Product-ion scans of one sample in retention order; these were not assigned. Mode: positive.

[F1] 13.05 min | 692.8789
strong (>30%): 226.9513 200.9518 158.9628 336.9279
medium (5-30%): 404.9175 352.8994 472.8980 540.8870 420.8807 570.8573

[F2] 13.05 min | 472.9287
strong (>30%): 200.9520 158.9636 226.9498 471.3427
medium (5-30%): 218.9593 310.9286 135.0099 107.9653 346.0300 438.9558

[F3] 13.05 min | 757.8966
strong (>30%): 226.9492 430.9134 362.9287 294.9395 472.8874
medium (5-30%): 488.8755 158.9620 624.8464 734.8027 676.8748

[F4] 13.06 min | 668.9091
strong (>30%): 226.9501 430.9088
medium (5-30%): 158.9625 566.8860 362.9269 634.8828 472.9059 294.9366 498.9052 336.9887

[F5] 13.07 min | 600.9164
strong (>30%): 226.9510 430.9126 158.9607 362.9218
medium (5-30%): 200.9491 227.9604 566.8714 294.9383 498.8952 159.9760

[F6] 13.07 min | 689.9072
strong (>30%): 226.9503 362.9234 158.9648
medium (5-30%): 472.8999 420.8878 294.9408 404.9228 352.8956 430.9125 401.9383

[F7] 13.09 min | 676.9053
strong (>30%): 200.9501 336.9259
medium (5-30%): 404.9110 226.9492 158.9644 378.9132 337.9288 242.9249 430.9106 514.8848

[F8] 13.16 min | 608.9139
strong (>30%): 200.9517
medium (5-30%): 226.9512 336.9269 158.9640 201.9539 242.9282
weak (<5%): 197.0808 310.9329 540.8584 202.9570

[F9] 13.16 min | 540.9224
strong (>30%): 200.9514
medium (5-30%): 226.9486 174.9537 158.9604 479.2513 472.2451 201.9587 270.9790 273.1522 352.8561

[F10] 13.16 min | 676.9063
strong (>30%): 200.9522 336.9254 226.9510
medium (5-30%): 404.9109 174.9408 158.9625 362.9255 242.9277 294.9360 472.9090

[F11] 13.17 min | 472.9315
strong (>30%): 200.9534
medium (5-30%): 174.9532 243.9514 226.9507 224.9272 158.9648 123.0427 304.8658 197.0770 202.9793

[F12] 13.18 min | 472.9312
strong (>30%): 200.9521 174.9508 310.9281
medium (5-30%): 158.9668 190.8766 224.9153 227.9519 226.9534 466.7686 198.9265

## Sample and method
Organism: Acropora yongei
Acquired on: maXis
This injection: material: coral tissue extract; extract: 70% methanol; method: C18 UPLC, positive ESI, maXis Q-TOF
Project: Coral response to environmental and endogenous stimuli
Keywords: coral, bleaching, growth, ontogeny
